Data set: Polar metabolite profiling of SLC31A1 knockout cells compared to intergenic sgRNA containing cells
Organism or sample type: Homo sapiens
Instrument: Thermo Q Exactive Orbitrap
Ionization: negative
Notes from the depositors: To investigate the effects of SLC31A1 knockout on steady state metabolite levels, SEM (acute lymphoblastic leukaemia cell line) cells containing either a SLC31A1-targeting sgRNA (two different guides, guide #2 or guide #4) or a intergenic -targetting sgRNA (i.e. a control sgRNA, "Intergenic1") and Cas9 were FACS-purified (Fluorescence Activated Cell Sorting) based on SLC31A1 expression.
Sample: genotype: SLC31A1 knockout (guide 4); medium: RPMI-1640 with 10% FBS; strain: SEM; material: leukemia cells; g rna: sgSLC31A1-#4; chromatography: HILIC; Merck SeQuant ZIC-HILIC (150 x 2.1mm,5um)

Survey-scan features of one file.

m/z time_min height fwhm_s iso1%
155.947 17.57 1.8e5 52 -
145.014 17.59 3.0e5 39 -
96.977 17.59 2.7e5 18 -
174.955 17.61 2.5e5 63 -
145.014 17.71 4.7e5 7 5
94.993 17.71 4.4e5 17 -
127.999 17.71 3.2e5 34 -
188.020 17.73 1.7e5 37 -
138.020 17.75 4.6e5 29 -
80.012 17.83 1.1e6 5 -
162.952 17.89 3.3e5 5 -
200.957 17.94 2.4e5 10 -
122.962 17.94 2.2e5 14 -
228.943 17.96 4.5e5 14 -
162.969 17.96 2.5e5 7 -
294.920 17.96 2.4e5 7 -
124.001 17.98 3.5e5 10 -
754.422 17.98 1.7e5 7 -
772.750 18.00 3.7e5 18 -
122.972 18.00 2.6e5 10 -
478.858 18.00 2.4e5 18 -
310.935 18.02 9.8e5 22 -
376.907 18.02 8.6e5 22 -
789.408 18.02 6.6e5 21 -
270.928 18.02 5.7e5 22 -
860.053 18.02 3.7e5 17 -
873.384 18.02 3.6e5 20 -
225.969 18.02 3.2e5 16 -
162.951 18.02 3.1e5 18 -
156.955 18.02 2.6e5 23 -
244.963 18.02 1.9e5 22 -
207.953 18.02 1.9e5 22 -
82.975 18.04 1.0e6 14 -
686.280 18.04 7.9e5 10 -
683.443 18.04 7.6e5 11 -
739.261 18.04 6.8e5 14 86
732.094 18.04 6.1e5 13 -
482.871 18.04 5.3e5 20 -
696.777 18.04 4.5e5 17 -
707.774 18.04 4.0e5 13 -
898.210 18.04 2.9e5 15 -
402.884 18.04 2.9e5 11 -
416.947 18.04 2.7e5 16 -
653.796 18.04 2.6e5 16 -
454.852 18.04 2.1e5 5 -
82.973 18.04 2.0e5 20 -
91.638 18.04 1.9e5 17 -
182.989 18.04 1.9e5 21 -
768.085 18.04 1.9e5 8 -
150.962 18.04 1.8e5 23 -
272.921 18.06 2.3e6 23 -
348.388 18.06 2.3e6 18 61
144.975 18.06 2.1e6 23 -
484.850 18.06 1.4e6 18 -
908.712 18.06 1.2e6 17 13
666.282 18.06 1.0e6 13 50
171.960 18.06 8.5e5 25 -
343.897 18.06 8.3e5 21 -
802.743 18.06 8.1e5 17 -
560.317 18.06 6.7e5 16 55
190.943 18.06 6.4e5 22 -
633.296 18.06 6.3e5 11 79
237.932 18.06 5.7e5 22 -
256.927 18.06 5.5e5 22 -
124.001 18.06 4.8e5 13 -
767.418 18.06 4.6e5 21 -
580.312 18.06 4.5e5 13 -
91.639 18.06 4.5e5 17 -
895.372 18.06 3.6e5 21 -
878.215 18.06 3.1e5 10 -
813.737 18.06 2.8e5 18 -
306.922 18.06 2.7e5 30 -
303.909 18.06 2.5e5 13 -
590.815 18.06 2.3e5 16 -
103.413 18.06 2.1e5 8 -
732.764 18.06 2.0e5 7 -
401.079 18.06 2.0e5 15 -
838.730 18.06 1.7e5 11 -
791.744 18.08 2.2e6 15 13
96.988 18.08 2.1e6 26 -
277.925 18.08 1.4e6 22 -
526.828 18.08 1.4e6 13 -
844.728 18.08 1.4e6 17 29
897.709 18.08 1.1e6 15 -
246.942 18.08 7.5e5 22 -
613.301 18.08 7.4e5 15 -
438.929 18.08 3.7e5 20 -
309.951 18.08 3.2e5 22 -
164.978 18.08 3.2e5 23 -
420.864 18.08 3.1e5 14 -
825.063 18.08 3.0e5 9 75
767.754 18.08 2.8e5 13 -
489.853 18.08 2.7e5 21 -
749.767 18.08 2.4e5 14 -
692.785 18.08 2.2e5 15 -
697.108 18.08 2.0e5 5 -
588.836 18.08 1.9e5 15 -
73.978 18.08 1.9e5 15 -
180.926 18.08 1.8e5 22 -
453.850 18.10 2.3e6 15 -
